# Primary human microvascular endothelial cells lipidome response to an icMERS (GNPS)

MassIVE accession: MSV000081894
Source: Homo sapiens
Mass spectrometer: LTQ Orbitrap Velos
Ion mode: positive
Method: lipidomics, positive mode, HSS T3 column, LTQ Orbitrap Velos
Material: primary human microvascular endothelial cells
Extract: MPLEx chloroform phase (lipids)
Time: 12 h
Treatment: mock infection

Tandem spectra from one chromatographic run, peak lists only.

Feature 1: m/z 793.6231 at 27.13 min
	309.3307; 20
	310.3724; 19
	408.3925; 100
	463.4641; 18
	606.7878; 29
	607.6759; 32
	608.6341; 78
	717.7970; 35
	720.9034; 21
	730.6508; 21
	735.5370; 68
	775.6047; 84
	776.6017; 65
	784.9257; 37

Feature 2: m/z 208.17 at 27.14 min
	163.2066; 4
	180.1690; 35
	191.2046; 100

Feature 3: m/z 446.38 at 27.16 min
	149.0578; 21
	208.1685; 30
	226.1792; 100
	256.0921; 12
	282.7079; 14
	346.2430; 36
	399.8885; 13
	428.3881; 19

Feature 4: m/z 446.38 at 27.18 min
	206.1969; 15
	226.2121; 63
	320.2431; 9
	345.2197; 10
	346.2885; 16
	372.9775; 18
	383.2386; 11
	390.2787; 22
	401.2727; 9
	411.3289; 16
	416.3233; 9
	428.3484; 84
	429.2553; 100
	430.2272; 29

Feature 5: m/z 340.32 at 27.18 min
	95.0846; 19
	97.1004; 23
	102.0907; 8
	109.1000; 13
	111.1161; 17
	112.0749; 9
	123.1161; 13
	191.1852; 8
	270.2780; 19
	282.2780; 8
	283.2618; 8
	295.2941; 7
	298.3087; 100
	322.3089; 49

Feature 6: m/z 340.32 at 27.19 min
	123.1067; 3
	227.1855; 4
	228.2636; 7
	254.2457; 3
	268.1995; 4
	268.9733; 3
	282.3368; 7
	283.3307; 4
	284.2875; 4
	295.3572; 5
	304.3205; 4
	305.2412; 5
	322.3141; 100
	323.3421; 35

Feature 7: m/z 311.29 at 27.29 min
	95.1023; 5
	97.0912; 5
	137.1145; 5
	143.1746; 6
	149.1217; 7
	151.1334; 9
	165.2098; 6
	191.2017; 11
	241.2570; 5
	253.3122; 7
	255.2866; 9
	275.3008; 26
	279.3447; 9
	293.2707; 100

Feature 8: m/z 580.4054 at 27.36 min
	478.4229; 2
	496.4039; 100
	497.3930; 11
	524.4222; 10
	525.3141; 5
	562.5051; 10
	563.4407; 3

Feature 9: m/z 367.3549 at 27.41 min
	95.0848; 52
	97.1004; 54
	109.1004; 90
	111.1161; 58
	123.1161; 100
	125.1317; 26
	137.1317; 57
	149.1316; 27
	151.1472; 58
	163.1473; 22
	165.1627; 30
	191.1784; 30
	322.3093; 38
	349.3442; 19

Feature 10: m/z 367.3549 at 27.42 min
	95.0987; 7
	97.1108; 7
	109.1082; 16
	123.1189; 19
	137.1351; 9
	179.1666; 10
	191.2189; 9
	207.2392; 8
	309.2613; 6
	311.3022; 8
	331.3721; 21
	340.3717; 11
	349.3634; 100
	350.3875; 7

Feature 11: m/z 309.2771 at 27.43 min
	95.0847; 8
	97.1005; 5
	109.1005; 11
	111.1162; 4
	121.1005; 2
	123.1162; 10
	137.1318; 5
	151.1473; 4
	165.1267; 2
	165.1630; 3
	179.1780; 2
	183.1373; 2
	291.2668; 6
	309.2771; 100

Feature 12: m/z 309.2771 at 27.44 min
	95.1173; 9
	109.0670; 12
	111.1020; 8
	123.1155; 14
	137.0925; 9
	151.1559; 9
	165.2030; 15
	179.1307; 10
	183.1479; 8
	207.1434; 10
	225.2307; 10
	253.1868; 8
	273.2110; 11
	291.2555; 100

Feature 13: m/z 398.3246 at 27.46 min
	123.1290; 2
	183.1973; 5
	335.3499; 2
	342.3479; 3
	363.4232; 4
	380.4276; 39
	381.3403; 100

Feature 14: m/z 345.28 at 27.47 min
	135.0796; 1
	149.0591; 1
	173.0949; 1
	177.0902; 1
	201.1263; 19
	219.1367; 2
	245.1497; 1
	289.0970; 2
	327.2660; 1
	345.2768; 100

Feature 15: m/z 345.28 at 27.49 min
	149.1574; 5
	163.2105; 6
	173.1519; 6
	177.1602; 4
	191.1548; 5
	201.1231; 100
	202.2405; 5
	219.1920; 16
	261.2950; 9
	275.2364; 5
	287.1869; 3
	289.0910; 22
	327.3898; 46
	328.3562; 4

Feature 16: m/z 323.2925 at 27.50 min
	95.0848; 51
	109.1005; 69
	113.0590; 90
	123.0798; 31
	123.1161; 76
	127.0747; 32
	137.0954; 37
	137.1318; 70
	151.1473; 55
	155.1059; 41
	165.1630; 32
	277.2873; 32
	305.2822; 45
	323.2917; 100

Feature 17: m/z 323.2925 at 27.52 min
	137.0912; 11
	165.1589; 11
	169.1503; 13
	183.1176; 12
	197.1365; 19
	211.1457; 17
	225.1782; 18
	239.2298; 23
	249.2278; 16
	253.2199; 15
	267.2169; 13
	277.2724; 37
	287.2516; 14
	305.2698; 100

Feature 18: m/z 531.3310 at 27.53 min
	123.1161; 4
	140.1063; 20
	204.1018; 4
	265.1761; 11
	309.1605; 5
	377.3000; 18
	404.2751; 11
	418.2894; 3
	419.1923; 5
	419.2983; 100
	424.4649; 3
	446.3562; 9
	473.3942; 9
	475.2579; 36

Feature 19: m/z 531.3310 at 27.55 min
	377.4060; 6
	401.1841; 3
	419.2990; 100
	446.4344; 13
	471.4564; 4
	473.3521; 17
	475.3348; 49
	485.3600; 3
	487.4530; 5
	495.5158; 4
	513.4189; 48
	514.3297; 10
	516.4690; 3
	522.6378; 4

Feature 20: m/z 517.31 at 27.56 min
	109.1005; 100
	123.1162; 68
	163.1126; 48
	210.1392; 50
	220.0863; 42
	332.0393; 45
	336.3237; 47
	377.1815; 49
	461.2738; 98

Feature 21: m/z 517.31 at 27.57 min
	377.4082; 11
	391.3817; 9
	429.1564; 5
	431.3993; 5
	443.2663; 9
	457.4698; 9
	458.4272; 5
	459.4755; 12
	461.1582; 45
	471.4986; 9
	481.4463; 9
	489.5062; 6
	499.3916; 100
	500.3467; 20

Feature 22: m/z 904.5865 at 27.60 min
	286.9541; 90
	621.4647; 22
	645.6478; 31
	719.7336; 22
	761.6194; 19
	799.4768; 18
	817.6896; 34
	819.6656; 25
	845.6514; 20
	846.7327; 17
	866.6534; 17
	869.7218; 37
	886.7368; 100
	887.7524; 44

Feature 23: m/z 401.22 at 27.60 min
	311.2927; 14
	312.2963; 4
	345.1596; 11
	383.3282; 1
	401.2216; 100

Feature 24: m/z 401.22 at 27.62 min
	149.1578; 3
	233.1890; 4
	289.2531; 3
	311.3398; 71
	312.3404; 23
	341.3379; 3
	345.2032; 100
	346.2002; 6
	355.1052; 4
	365.4203; 4
	370.4301; 3
	382.3618; 5
	383.3710; 37
	384.3665; 8

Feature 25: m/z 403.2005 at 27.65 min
	217.1473; 4
	291.1025; 6
	329.2535; 2
	347.1501; 100
	348.1404; 3
	384.3967; 5
	385.3564; 23

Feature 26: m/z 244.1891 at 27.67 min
	95.0848; 9
	97.0641; 4
	97.1004; 23
	107.0848; 10
	111.0798; 7
	111.1161; 6
	121.1004; 17
	125.0954; 5
	135.1161; 4
	163.1473; 100
	181.1578; 96
	198.1843; 13
	227.1630; 38
	244.1901; 9

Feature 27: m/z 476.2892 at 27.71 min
	261.2353; 2
	291.1678; 8
	333.2297; 2
	363.3298; 3
	364.4120; 2
	385.2860; 3
	417.4194; 3
	418.5009; 3
	419.3338; 7
	420.2373; 13
	441.3650; 7
	457.4942; 6
	458.5382; 20
	459.3333; 100

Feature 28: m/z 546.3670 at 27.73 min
	391.4354; 22
	459.3230; 24
	473.3943; 10
	483.2441; 7
	487.4384; 11
	488.4707; 11
	490.4139; 7
	501.3765; 13
	510.4590; 14
	511.3702; 14
	527.8574; 16
	528.4868; 62
	529.3721; 100
	537.8315; 6

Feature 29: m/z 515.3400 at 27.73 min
	123.0795; 2
	149.0587; 2
	347.1370; 2
	385.1898; 4
	403.2010; 17
	403.3002; 4
	441.2523; 28
	459.2637; 100
	471.2805; 7
	472.2867; 7
	497.3141; 4

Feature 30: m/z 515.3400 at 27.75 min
	402.4952; 2
	403.4535; 8
	441.2370; 22
	456.8086; 2
	457.5294; 4
	459.2996; 100
	460.1113; 3
	470.4643; 3
	471.4316; 7
	472.3112; 6
	479.4595; 3
	496.8245; 8
	497.4779; 28
	498.4094; 8

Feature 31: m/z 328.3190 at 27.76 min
	95.0848; 8
	97.1004; 5
	109.1005; 6
	111.1160; 3
	123.1164; 5
	156.1745; 4
	212.2368; 4
	267.2671; 5
	268.2989; 7
	298.3088; 6
	300.3239; 3
	310.3089; 39
	311.2928; 70
	328.3204; 100

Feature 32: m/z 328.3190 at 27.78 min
	293.2600; 2
	298.2924; 2
	300.3754; 8
	310.3353; 46
	311.3099; 100

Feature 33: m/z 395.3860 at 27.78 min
	95.0848; 40
	97.1005; 52
	109.1005; 100
	111.1162; 61
	123.1162; 67
	125.1318; 28
	127.1111; 15
	137.1319; 48
	149.1317; 22
	151.1474; 61
	165.1630; 23
	191.1786; 26
	193.1942; 13
	377.3395; 10

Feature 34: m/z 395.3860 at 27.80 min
	97.1040; 27
	109.1108; 67
	111.1143; 27
	123.1187; 57
	125.1366; 34
	137.1052; 38
	151.1383; 82
	165.1857; 49
	179.2222; 28
	191.1812; 28
	193.1938; 54
	233.2186; 25
	359.3753; 55
	377.3504; 100

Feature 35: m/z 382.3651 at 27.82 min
	308.3535; 2
	323.2967; 4
	326.3505; 6
	336.2904; 3
	340.3816; 6
	354.3892; 87
	355.4092; 4
	364.2867; 19
	365.3175; 7
	382.3702; 100

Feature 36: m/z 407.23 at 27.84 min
	111.0895; 6
	123.1136; 3
	137.1261; 3
	165.0007; 4
	182.9831; 20
	277.0725; 14
	295.0587; 100
	349.2918; 3
	351.2406; 4
	361.4003; 2
	365.3590; 2
	371.4129; 3
	388.3815; 3
	389.3621; 31

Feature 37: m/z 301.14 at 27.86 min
	151.1461; 10
	161.1810; 9
	175.1939; 21
	189.1189; 14
	203.1627; 23
	205.1242; 11
	213.2009; 15
	217.2066; 45
	231.2670; 22
	245.2053; 100
	255.2394; 15
	259.1814; 14
	283.1970; 86
	284.3452; 62

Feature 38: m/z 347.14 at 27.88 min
	123.1184; 10
	137.1329; 10
	203.1776; 11
	207.2586; 12
	217.1012; 9
	233.1964; 9
	247.2509; 8
	263.3278; 23
	289.3231; 12
	291.1210; 44
	301.3400; 10
	311.3204; 15
	329.2990; 100
	330.2227; 9

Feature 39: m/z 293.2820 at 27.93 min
	95.0848; 16
	97.1004; 12
	109.1005; 20
	111.1162; 10
	121.1005; 12
	123.1162; 19
	125.0954; 11
	135.1162; 10
	137.1319; 9
	149.1317; 11
	167.1423; 12
	191.1785; 9
	275.2719; 14
	293.2814; 100

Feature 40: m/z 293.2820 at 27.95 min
	109.1152; 10
	123.1257; 14
	125.1390; 7
	137.1000; 9
	139.1322; 5
	149.1210; 11
	165.2065; 7
	167.1672; 27
	177.1553; 7
	191.2120; 28
	205.2440; 7
	219.2765; 5
	235.1677; 5
	275.2904; 100

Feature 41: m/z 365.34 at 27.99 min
	95.0847; 36
	97.1005; 19
	99.0796; 16
	109.1005; 84
	111.1161; 23
	121.1006; 23
	123.1162; 100
	137.1317; 45
	151.1473; 36
	165.1628; 23
	229.1064; 19
	307.2979; 66
	323.3293; 68
	347.3278; 49

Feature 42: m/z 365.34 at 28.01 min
	109.0639; 13
	123.0767; 12
	137.0515; 7
	151.1505; 5
	205.1952; 5
	253.2323; 5
	297.0980; 17
	307.3741; 29
	309.1624; 7
	319.3363; 5
	323.3085; 6
	329.3989; 11
	347.2917; 100
	348.3096; 6

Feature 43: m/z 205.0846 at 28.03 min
	100.0636; 31
	107.0849; 38
	121.1004; 59
	135.0798; 93
	135.1162; 81
	149.1313; 84
	163.1465; 42
	177.0894; 43
	177.1268; 69
	189.0034; 40
	202.0768; 29
	205.0868; 100

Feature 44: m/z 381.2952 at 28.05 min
	97.0872; 5
	109.0322; 7
	111.1093; 4
	123.1055; 9
	137.0996; 8
	151.1651; 11
	165.1049; 8
	237.1729; 5
	307.2541; 5
	321.3006; 4
	325.2908; 31
	335.4032; 19
	345.3295; 18
	363.2830; 100

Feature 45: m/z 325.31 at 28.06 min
	95.0848; 14
	97.1005; 14
	109.1005; 25
	111.1162; 14
	121.1004; 7
	123.1163; 18
	135.1160; 7
	137.1318; 9
	149.1316; 16
	151.1471; 11
	163.1473; 8
	289.2878; 10
	307.2980; 17
	325.3054; 100

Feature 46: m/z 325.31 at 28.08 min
	109.1417; 6
	111.0895; 7
	123.1110; 10
	137.1475; 6
	149.1072; 6
	191.2113; 10
	205.2025; 6
	213.2710; 8
	227.2861; 7
	241.2441; 8
	255.2627; 7
	269.2390; 10
	289.2931; 30
	307.2737; 100

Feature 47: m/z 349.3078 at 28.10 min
	123.0995; 6
	137.1483; 7
	206.2535; 10
	252.3167; 6
	280.3026; 6
	291.3216; 5
	294.3587; 7
	305.2655; 5
	306.3428; 4
	308.3455; 7
	314.1107; 6
	315.3619; 5
	332.3353; 100
	333.2591; 88

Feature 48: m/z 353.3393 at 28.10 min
	95.0847; 63
	97.1005; 51
	107.0849; 18
	109.1005; 100
	111.1162; 36
	121.1005; 29
	123.1162; 77
	135.1164; 25
	137.1318; 35
	149.1319; 32
	151.1473; 45
	165.1633; 21
	191.1787; 21
	335.2932; 25

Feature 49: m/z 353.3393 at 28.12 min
	95.1071; 4
	97.0930; 4
	109.1481; 8
	111.1192; 6
	123.0691; 11
	191.1790; 13
	233.2517; 7
	239.2739; 9
	289.3004; 6
	293.2300; 5
	307.2715; 10
	309.3648; 7
	335.3139; 100
	336.2795; 10

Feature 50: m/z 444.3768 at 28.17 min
	151.0864; 7
	223.1308; 7
	224.2056; 14
	311.3856; 55
	318.2964; 8
	356.2538; 7
	381.3758; 9
	386.3905; 13
	388.3610; 18
	398.2867; 13
	399.3656; 8
	409.0490; 13
	426.3943; 87
	427.3303; 100

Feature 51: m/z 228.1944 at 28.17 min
	95.0848; 54
	97.1005; 20
	109.1005; 52
	111.0797; 9
	119.0850; 13
	133.1005; 17
	137.0954; 10
	147.1161; 10
	151.1474; 15
	175.1472; 100
	193.1578; 59
	210.1843; 56
	211.1685; 26
	228.1946; 55

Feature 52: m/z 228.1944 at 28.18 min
	95.1285; 2
	97.1251; 3
	109.1479; 2
	151.1766; 3
	175.1907; 39
	193.1911; 86
	210.2566; 14
	211.2023; 100

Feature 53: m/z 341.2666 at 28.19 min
	85.1189; 11
	95.1147; 36
	97.1025; 36
	109.0835; 31
	117.1358; 7
	123.1237; 23
	125.1439; 7
	165.1356; 6
	229.1510; 11
	267.2501; 74
	281.3098; 7
	285.3009; 100
	299.3264; 10
	323.3445; 39

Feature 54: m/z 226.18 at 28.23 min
	173.1680; 28
	180.2338; 3
	191.1689; 27
	208.1883; 100
	209.1504; 44

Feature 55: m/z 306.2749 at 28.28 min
	135.1040; 9
	166.1198; 6
	178.0597; 8
	189.2392; 8
	190.1781; 7
	194.2026; 6
	222.2375; 10
	243.1407; 7
	248.1411; 7
	250.1464; 11
	264.1842; 7
	271.1518; 7
	288.3067; 100
	289.2662; 24

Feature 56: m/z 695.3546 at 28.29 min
	102.1270; 100
	123.0412; 2
	133.0846; 2
	184.0728; 4
	227.2006; 3
	259.0748; 2
	311.2927; 21
	312.2963; 23
	429.3550; 2
	430.2898; 3
	627.4827; 3
	635.5377; 2

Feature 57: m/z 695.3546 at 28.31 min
	312.3452; 9
	593.4896; 10
	594.4678; 25
	597.5938; 9
	607.5820; 9
	608.6688; 9
	619.5674; 9
	621.4717; 9
	635.4119; 15
	637.6051; 23
	639.3936; 9
	676.7631; 18
	677.5287; 57
	678.5734; 100

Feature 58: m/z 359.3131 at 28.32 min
	149.1621; 2
	189.1341; 2
	191.0941; 14
	233.1755; 2
	275.2061; 3
	289.1859; 2
	303.1800; 5
	341.3100; 100
	342.3599; 5

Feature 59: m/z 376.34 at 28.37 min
	109.1400; 5
	123.1661; 7
	157.1666; 6
	236.1689; 29
	250.2028; 80
	265.1377; 6
	293.2046; 13
	302.2909; 7
	313.2785; 6
	317.3817; 5
	321.1881; 100
	341.2558; 20
	358.3332; 62
	359.2665; 99

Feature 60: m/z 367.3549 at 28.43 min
	95.0847; 55
	97.1005; 54
	109.1005; 89
	111.1163; 56
	123.1162; 100
	125.1318; 26
	137.1319; 59
	149.1317; 23
	151.1473; 56
	163.1472; 24
	165.1630; 30
	191.1789; 20
	322.3085; 28
	349.3459; 20

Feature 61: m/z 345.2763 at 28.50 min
	149.0592; 1
	173.0953; 4
	177.0900; 1
	201.1266; 39
	219.1371; 4
	289.0976; 3
	345.2772; 100

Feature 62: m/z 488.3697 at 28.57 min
	135.0799; 15
	149.0955; 19
	149.1317; 10
	163.0746; 8
	163.1111; 7
	163.1474; 10
	177.0903; 12
	181.0850; 8
	187.1472; 11
	191.1423; 18
	205.1579; 50
	215.1420; 12
	233.1526; 100
	251.1631; 78

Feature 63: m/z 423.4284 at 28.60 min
	109.0751; 1
	123.1578; 2
	140.1165; 53
	151.1568; 2
	293.2094; 2
	363.3033; 2
	365.3056; 2
	367.3752; 4
	377.3615; 13
	382.2097; 1
	387.3756; 5
	405.3727; 63
	406.3841; 5
	423.4270; 100

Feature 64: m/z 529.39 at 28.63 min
	418.2402; 8
	442.3803; 12
	466.3756; 9
	469.3677; 13
	471.5070; 27
	472.7440; 11
	473.4767; 40
	483.3932; 9
	493.6519; 10
	494.4620; 11
	501.5278; 8
	511.4671; 100
	512.4427; 39
	520.7166; 15

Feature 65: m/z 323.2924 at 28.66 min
	95.0848; 47
	109.1005; 67
	113.0590; 100
	123.0799; 32
	123.1162; 68
	127.0748; 30
	137.0954; 37
	137.1319; 62
	141.0904; 26
	151.1475; 51
	155.1059; 38
	277.2878; 25
	305.2823; 38
	323.2924; 80

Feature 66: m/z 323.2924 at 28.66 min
	137.1356; 12
	169.1641; 13
	179.1923; 11
	183.1506; 15
	197.1407; 17
	211.1653; 16
	225.1880; 20
	239.2161; 28
	249.2460; 16
	253.2266; 14
	267.2405; 12
	277.3175; 44
	287.2815; 11
	305.2662; 100

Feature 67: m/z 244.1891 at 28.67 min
	95.0848; 10
	97.1004; 25
	107.0848; 11
	111.0797; 6
	111.1163; 6
	121.1005; 16
	123.1161; 4
	125.0955; 6
	135.1161; 4
	163.1473; 100
	181.1578; 99
	198.1842; 13
	227.1630; 37
	244.1900; 9

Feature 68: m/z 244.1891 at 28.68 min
	163.1977; 4
	181.2090; 11
	198.2229; 13
	216.2129; 9
	227.1714; 100

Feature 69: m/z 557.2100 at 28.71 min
	183.0900; 10
	339.8694; 12
	483.3961; 2
	498.7043; 3
	499.4799; 2
	501.4095; 4
	521.5055; 2
	538.4229; 7
	539.9446; 100
	540.7332; 3
	548.9647; 9

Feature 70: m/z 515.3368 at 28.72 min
	95.0847; 4
	109.1000; 3
	112.1341; 2
	123.0393; 2
	123.1164; 4
	149.0583; 2
	347.1386; 18
	385.1896; 6
	402.2912; 4
	403.2012; 87
	403.3026; 4
	441.2525; 34
	459.2636; 100
	497.3148; 3

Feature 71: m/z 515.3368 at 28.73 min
	403.1168; 7
	441.2115; 10
	457.3005; 2
	459.2243; 100
	497.3539; 18
	498.3686; 4

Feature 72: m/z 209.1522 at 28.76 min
	95.0885; 12
	107.0369; 4
	109.1323; 4
	111.0569; 4
	125.1256; 5
	147.0886; 5
	149.0397; 28
	153.1157; 6
	163.2088; 18
	166.1538; 5
	167.0967; 13
	173.1240; 66
	191.0964; 100
	192.0764; 6

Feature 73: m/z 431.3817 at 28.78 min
	163.1151; 14
	173.1294; 24
	175.0890; 6
	181.1317; 10
	193.1062; 7
	198.1762; 13
	209.1238; 13
	226.1809; 8
	227.1492; 14
	228.1801; 57
	244.1757; 100
	340.3398; 8
	375.1961; 7
	413.3287; 16

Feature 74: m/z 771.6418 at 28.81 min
	244.2285; 23
	311.3769; 16
	473.3685; 62
	474.3203; 100
	599.6074; 27
	659.6482; 40
	660.7761; 18
	693.0403; 16
	697.7225; 20
	712.7883; 23
	736.7159; 21
	741.7737; 17
	753.5664; 46
	754.6046; 27

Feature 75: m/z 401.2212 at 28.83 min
	149.1345; 5
	195.1131; 3
	233.1385; 4
	275.1847; 4
	279.2570; 3
	289.2450; 6
	311.3499; 18
	312.3783; 6
	345.1873; 100
	346.1784; 13
	355.4355; 3
	365.4404; 6
	383.3443; 45
	384.3626; 8

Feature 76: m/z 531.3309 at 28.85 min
	109.1008; 20
	143.9755; 12
	204.1001; 23
	249.2348; 16
	309.1619; 28
	369.6526; 12
	377.3017; 36
	417.2934; 11
	418.2918; 15
	419.1933; 34
	419.2998; 19
	446.3593; 69
	473.4022; 14
	475.2590; 100

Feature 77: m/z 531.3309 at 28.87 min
	220.1420; 5
	375.2902; 4
	377.3391; 4
	401.3394; 5
	419.3686; 8
	441.3783; 6
	446.3606; 24
	473.5303; 17
	475.2816; 100
	485.4493; 8
	495.5420; 8
	512.6773; 6
	513.4796; 96
	514.4269; 17

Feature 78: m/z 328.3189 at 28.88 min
	95.0848; 10
	97.1006; 5
	109.1005; 8
	111.1164; 4
	123.1162; 5
	137.1319; 3
	156.1746; 2
	212.2363; 2
	267.2669; 6
	298.3095; 2
	310.3090; 31
	311.2929; 91
	328.3200; 100

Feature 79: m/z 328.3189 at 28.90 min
	300.3336; 2
	310.3813; 20
	311.3143; 100

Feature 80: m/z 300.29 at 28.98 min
	238.2652; 6
	240.0189; 2
	283.2877; 100

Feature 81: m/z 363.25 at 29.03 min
	95.0848; 2
	109.1006; 2
	123.1161; 2
	137.1313; 1
	138.9995; 13
	149.0226; 6
	251.0452; 2
	251.1242; 54
	251.1965; 10
	305.2828; 2
	307.1076; 3
	345.3141; 4
	363.2492; 100

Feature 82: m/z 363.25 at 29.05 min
	123.1042; 4
	138.9683; 5
	149.0609; 8
	195.1543; 4
	205.1645; 3
	207.2439; 3
	247.1668; 13
	251.1530; 100
	252.1477; 4
	265.2843; 3
	305.3513; 5
	307.1954; 20
	327.3851; 7
	345.3432; 47

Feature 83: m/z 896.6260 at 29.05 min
	111.0435; 2
	171.1372; 19
	199.1684; 99
	227.1994; 100
	255.2307; 21

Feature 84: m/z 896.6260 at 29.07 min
	199.1671; 48
	227.2113; 100
	243.2436; 2
	255.2279; 32
	331.2921; 3
	397.4591; 2
	459.3104; 3
	487.4567; 4
	503.4948; 3
	637.7090; 3
	711.6752; 4
	878.2454; 5
	879.1237; 8
	879.7791; 30

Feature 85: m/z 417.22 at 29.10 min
	123.1162; 2
	263.0457; 3
	305.0924; 15
	307.1084; 3
	319.1077; 8
	361.1547; 77
	363.1700; 5
	375.1696; 4
	399.3238; 2
	417.2169; 100

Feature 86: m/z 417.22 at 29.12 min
	151.1323; 2
	231.2469; 2
	305.2407; 5
	319.0996; 6
	359.3617; 2
	361.1557; 100
	362.2089; 3
	363.3018; 12
	375.1563; 13
	381.3330; 2
	399.3310; 23
	400.3492; 4

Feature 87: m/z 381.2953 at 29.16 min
	97.1002; 7
	111.0986; 8
	123.1352; 18
	125.1564; 7
	151.0811; 15
	179.2023; 6
	191.2408; 5
	265.2695; 6
	279.2508; 5
	293.1952; 6
	307.1869; 6
	345.3313; 24
	363.3299; 100
	364.2843; 5

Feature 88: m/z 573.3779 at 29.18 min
	202.1554; 16
	203.1526; 19
	309.1921; 11
	461.4099; 10
	513.4097; 18
	515.4434; 19
	517.4448; 10
	527.3812; 11
	538.4216; 10
	554.4431; 11
	555.4956; 88
	556.4866; 31
	564.2164; 100
	565.1366; 29

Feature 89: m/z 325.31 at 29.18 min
	95.0848; 68
	97.1004; 95
	109.1005; 96
	111.1163; 70
	121.1005; 42
	123.1162; 100
	125.1317; 37
	135.0798; 36
	135.1161; 42
	137.1316; 64
	149.1313; 61
	151.1472; 35
	289.2882; 37
	307.2978; 100

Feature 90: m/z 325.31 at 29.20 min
	111.0885; 5
	123.0992; 5
	185.1268; 7
	191.2330; 4
	199.1280; 8
	205.1928; 4
	213.1859; 10
	227.2249; 11
	241.2079; 12
	255.2288; 14
	269.2352; 14
	280.2549; 6
	289.3394; 21
	307.2871; 100

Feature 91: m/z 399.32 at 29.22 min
	199.1187; 15
	255.0945; 11
	273.2205; 6
	287.2219; 6
	299.1236; 96
	300.2735; 6
	309.3821; 7
	311.2803; 12
	343.3660; 19
	353.3517; 8
	363.3719; 6
	381.3773; 100
	382.2744; 21
	399.3188; 31
